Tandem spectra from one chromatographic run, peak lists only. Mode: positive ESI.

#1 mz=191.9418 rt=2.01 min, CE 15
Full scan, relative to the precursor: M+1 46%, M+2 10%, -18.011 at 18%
>30%: m/z 132.9051	107.0496	116.9696	135.0404	135.0465	137.0607	182.0833	150.9187	117.0330
10-30%: m/z 120.0786	160.0118	88.9558	131.0805	112.9924	132.9144	156.8801	133.8360

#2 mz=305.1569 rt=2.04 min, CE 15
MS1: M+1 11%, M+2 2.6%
>30%: m/z 305.1567
<10%: m/z 209.8743	227.8826	207.8772	211.8724	225.8883	249.8331	181.0805	238.9283	165.0336	231.2382	238.8623	245.8970	196.1066	197.9549	235.0624	204.8335	219.2656	245.9616	192.8701	211.1077	222.8419	152.9643	223.0310	196.2386	210.8714	216.0784	117.9048	231.9698	248.8475	248.8911	55.0858	124.8312	114.0052	132.8705	138.1367

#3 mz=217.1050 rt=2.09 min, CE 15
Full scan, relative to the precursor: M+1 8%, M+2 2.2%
>30%: m/z 81.0460	96.9605	96.9966	118.9227	209.8744	143.0736	115.0065	89.8763	134.9633	128.0617	70.9599

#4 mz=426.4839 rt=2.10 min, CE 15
>30%: m/z 360.1145	215.0327	151.0906	232.1696	281.8040	353.0191	335.3240	376.1599	299.8172	305.1138	363.8176	189.0323	264.8015	380.6537	166.0441	301.1353	355.2732	168.0188	349.7711	382.1589
10-30%: m/z 136.0712	219.8719	264.1113	268.0548	369.9565	73.0275	181.9228	314.1216	289.8530	401.0766	281.8085	326.7990	357.8088	243.0883	341.9964	308.1444

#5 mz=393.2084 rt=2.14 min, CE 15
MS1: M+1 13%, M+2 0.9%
>30%: m/z 393.2091

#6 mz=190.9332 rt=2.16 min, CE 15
>30%: m/z 107.0493	135.0461	116.9679	128.0460	150.9134	115.0434	172.9884	84.9613	88.9388	107.0529	131.0807	114.9525	132.9696
10-30%: m/z 122.9459	163.1237

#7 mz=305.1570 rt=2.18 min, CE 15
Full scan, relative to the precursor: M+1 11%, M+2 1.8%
>30%: m/z 305.1568
<10%: m/z 209.8767	209.8715	227.8829	207.8765	178.9942	207.8840	193.2069	248.9015	128.8731	264.8916	220.1241

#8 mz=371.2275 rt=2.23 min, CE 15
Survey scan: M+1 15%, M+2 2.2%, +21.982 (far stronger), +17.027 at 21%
>30%: m/z 250.1658	109.9812	284.8221	133.0818	117.0712	152.9847	267.8411	186.0060	190.9344	291.8058	313.8127	326.1890	141.8754	267.8725	120.9750	307.8628	216.0617	273.9264	311.8345	193.8682	289.8365	292.0719	333.9633	207.0413	360.1821
10-30%: m/z 261.1352

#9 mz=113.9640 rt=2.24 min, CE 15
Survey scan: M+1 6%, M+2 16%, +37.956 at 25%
>30%: m/z 106.3359

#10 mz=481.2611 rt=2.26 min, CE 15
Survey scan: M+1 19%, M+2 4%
>30%: m/z 481.2611

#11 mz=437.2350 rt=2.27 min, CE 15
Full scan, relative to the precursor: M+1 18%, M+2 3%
>30%: m/z 437.2350

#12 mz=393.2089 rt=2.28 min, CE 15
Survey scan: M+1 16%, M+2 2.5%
>30%: m/z 393.2093
<10%: m/z 341.9382	187.7741	242.8527	187.0470	235.1013	225.0652	341.1204	364.1762	292.8081	296.7807	149.9832	248.9497	312.8084

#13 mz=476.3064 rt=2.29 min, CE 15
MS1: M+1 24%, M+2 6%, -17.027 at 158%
>30%: m/z 396.7319	89.0613	356.8265	280.0078	176.0145	325.7981	400.7964	133.0856	214.2247	278.1583	317.8113	271.1378	378.7707
10-30%: m/z 129.1026	175.0931	236.8048	343.7815	381.2081	384.9296	395.7045	276.2482	443.7580	459.2823	120.0800	242.7985	376.8781	382.8286	414.8713	416.7338	424.1710	314.9141	133.0895

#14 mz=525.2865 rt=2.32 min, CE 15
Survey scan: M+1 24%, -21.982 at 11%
>30%: m/z 525.2867

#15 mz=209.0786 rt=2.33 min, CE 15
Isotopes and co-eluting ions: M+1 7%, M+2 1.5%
>30%: m/z 132.9043	150.9161	149.9087	132.9080	167.9182	195.0923
10-30%: m/z 131.9786	172.9201	119.0657	151.0403	132.8986	120.9530	151.9138	141.0244	133.9056	149.9033	107.0498	138.9670	167.8826	72.9373	94.0676	134.9013	151.0782	163.0668	168.9135
<10%: m/z 151.9065

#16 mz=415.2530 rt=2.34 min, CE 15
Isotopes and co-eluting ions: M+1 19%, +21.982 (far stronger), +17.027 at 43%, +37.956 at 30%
>30%: m/z 217.1348	209.9473	249.8368	385.9998	184.9404	263.8539	186.1253	274.0350	317.8082	371.2170	365.0337	265.7951	267.8404	265.8517	196.0184	309.1350	255.9075	154.9669	285.1224	150.9155	234.9242	311.8480	356.7668	331.0698	343.2529	350.9442	86.0950	121.9906	138.9667	147.9947	239.1236	293.8189	337.7542
10-30%: m/z 239.0918	257.9729	300.8622

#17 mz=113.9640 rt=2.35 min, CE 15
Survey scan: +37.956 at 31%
>30%: m/z 102.1925

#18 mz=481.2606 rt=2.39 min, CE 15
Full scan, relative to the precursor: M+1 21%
>30%: m/z 481.2609

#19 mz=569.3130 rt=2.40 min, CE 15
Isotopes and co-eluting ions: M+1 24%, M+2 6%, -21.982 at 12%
>30%: m/z 569.3124

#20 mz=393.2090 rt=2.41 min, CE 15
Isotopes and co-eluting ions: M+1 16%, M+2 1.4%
>30%: m/z 393.2092
10-30%: m/z 160.9969
<10%: m/z 219.0014	79.9603	244.8016	288.1037	113.1348	256.0060	132.1519	287.7551	84.9582	295.0000	302.3123	189.8648	300.7823	310.9770	216.9784	344.0510	347.9331	200.9360	194.8755	208.8495	239.0930	224.0955	227.8805	291.0007	246.0696	374.7123	258.8867	268.1120	198.0773	199.1005	207.8533	234.9882	304.3735	120.0802

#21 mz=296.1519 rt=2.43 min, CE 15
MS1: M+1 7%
>30%: m/z 212.8802	167.8599	153.9700	216.0410	183.8763	169.9774	197.8894	167.9221	248.8566	255.8820	291.7245	109.9833	138.9829	171.8583	209.2288	238.9079	126.0571	138.9924	214.9862	208.9319	194.8783	221.9973	86.9735	191.9318	194.9044	192.9110	212.9360	215.9316	217.8629	248.8221
10-30%: m/z 140.9641	139.0050

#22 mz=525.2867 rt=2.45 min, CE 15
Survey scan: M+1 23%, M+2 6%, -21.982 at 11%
>30%: m/z 525.2869

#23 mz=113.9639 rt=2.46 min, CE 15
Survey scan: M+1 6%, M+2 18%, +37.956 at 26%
>30%: m/z 113.2136

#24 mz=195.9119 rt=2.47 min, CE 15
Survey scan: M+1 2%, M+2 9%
>30%: m/z 120.9524	137.9418	139.0413	115.9644	138.9603	177.0578	113.9628	156.9743	163.9764

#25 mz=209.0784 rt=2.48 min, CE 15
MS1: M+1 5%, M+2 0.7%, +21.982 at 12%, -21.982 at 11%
>30%: m/z 132.9032	150.9162	138.9627	149.9101	167.9165	149.9065	133.9061
10-30%: m/z 127.1129	167.0848	194.0678	183.0902	79.9819	88.9524	190.9361	119.0609	148.9195	168.9284	120.9522	186.9650
<10%: m/z 96.9610	84.9575	134.9080	169.9116	209.0772

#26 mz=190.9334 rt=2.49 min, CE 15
>30%: m/z 132.9047	135.0437	107.0515	106.0651	69.9548	117.0681	120.0814	128.8943

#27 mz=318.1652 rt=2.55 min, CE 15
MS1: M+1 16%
>30%: m/z 233.8943	295.3264	241.0473	113.9783	218.8429	237.8313	218.8768	196.0138	196.8754	218.9110	227.8454	160.9650
10-30%: m/z 194.0012	209.8742	170.8704	213.0603

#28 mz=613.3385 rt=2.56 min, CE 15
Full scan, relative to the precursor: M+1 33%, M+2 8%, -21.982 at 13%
>30%: m/z 428.4592	613.3347
10-30%: m/z 415.4099	505.7693	80.9495	504.3484	439.2270	401.6760	430.8241	214.1568	250.7458	350.2615	379.8345	238.0893	449.7882	464.0222	509.6566

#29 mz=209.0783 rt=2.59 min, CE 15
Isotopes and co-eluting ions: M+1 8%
>30%: m/z 150.9136	149.9081	132.9039	200.1306	209.0817	167.9175	104.9598	167.9835	176.1913
10-30%: m/z 149.1849	147.9887	125.0087	183.9697	158.9243	108.0346	133.0874	139.0651	199.2006	125.9299	138.9660	156.0276	72.9369	162.9369	177.7943	203.0943	134.9011	160.1604	62.0782	82.9257	127.1620	198.2047	133.9080	138.8345	162.1985	170.8147	55.0621

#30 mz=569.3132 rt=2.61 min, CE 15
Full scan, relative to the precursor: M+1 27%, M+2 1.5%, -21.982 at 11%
>30%: m/z 569.3122
<10%: m/z 466.7481	522.6330	529.9888	528.8175

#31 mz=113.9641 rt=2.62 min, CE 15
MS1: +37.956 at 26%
>30%: m/z 81.8170

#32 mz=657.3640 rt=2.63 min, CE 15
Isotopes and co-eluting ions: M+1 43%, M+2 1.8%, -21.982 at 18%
>30%: m/z 657.3695	467.8488	493.1844	354.8248	170.0699	156.0440	306.7497	615.3503	398.7663	544.9374	631.6391	175.0323	430.0117	442.2670	371.9284	513.6978	336.9933	459.8579	381.8546	163.1850
10-30%: m/z 495.8477	538.7309	426.1275	484.3238	563.6448	592.6252

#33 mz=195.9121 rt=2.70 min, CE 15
>30%: m/z 170.8321	91.8975	138.9615	65.0405	115.9644	88.1124	154.9674	163.9729	117.9356	149.0452	124.1113
10-30%: m/z 153.9548	170.0816	150.9164	193.8974

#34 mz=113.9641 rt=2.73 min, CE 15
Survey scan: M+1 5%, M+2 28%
>30%: m/z 87.0900	98.8565	67.9426	92.0100	60.9207	94.8828	59.0879

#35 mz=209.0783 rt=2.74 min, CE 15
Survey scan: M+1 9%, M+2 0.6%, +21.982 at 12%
>30%: m/z 167.9190	149.9057	132.9041	150.9148
10-30%: m/z 190.0756	84.0314	163.0611	151.9117	184.0319	126.8956	125.9544	189.9580	63.0722	120.0573	206.9367	132.8985	176.2042	196.0824	175.9312	190.9324	200.1028	168.9631
<10%: m/z 99.0909	165.0800	179.0845	120.9536

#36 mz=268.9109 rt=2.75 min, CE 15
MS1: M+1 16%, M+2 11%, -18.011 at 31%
>30%: m/z 145.0170	95.0181	196.2125	220.8857	157.1090	184.8871	226.9219	180.9228	200.8733	152.9956	249.8309	210.8858	97.1304	120.9755	72.9379	113.9864	100.9886	194.9059	89.0198	167.8712
10-30%: m/z 157.1597	139.9922	141.8795	169.0751	97.9815	109.9809	168.8871	189.0421	97.9895	154.8636	198.9328	243.0006	55.9350	144.0121	210.8794

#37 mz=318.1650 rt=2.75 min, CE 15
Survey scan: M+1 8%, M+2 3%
>30%: m/z 293.7587	271.9367	133.9852	209.8716	189.8708	188.9981	207.8972	206.9694	147.9956	162.0402	182.9272	212.8859	315.7231	205.0235	211.9021	199.8618	208.9338	123.9955	128.8734	279.9688	166.0244
10-30%: m/z 171.9964	238.8483	249.0324	261.8959	151.8868	272.9337	209.8648

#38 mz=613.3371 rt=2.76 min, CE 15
>30%: m/z 613.3387
<10%: m/z 496.6823	462.4110	488.7245	523.4877	393.8425	453.5018	611.3519

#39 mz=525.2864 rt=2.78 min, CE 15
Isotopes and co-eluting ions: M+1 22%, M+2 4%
>30%: m/z 525.2866
<10%: m/z 134.9736

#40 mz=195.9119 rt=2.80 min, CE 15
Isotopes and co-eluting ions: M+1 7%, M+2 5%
>30%: m/z 72.9362	178.9467	113.9633	102.0460	165.0706	140.9628	72.9404
10-30%: m/z 117.9355	134.9368

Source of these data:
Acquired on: Waters SYNAPT G2-S
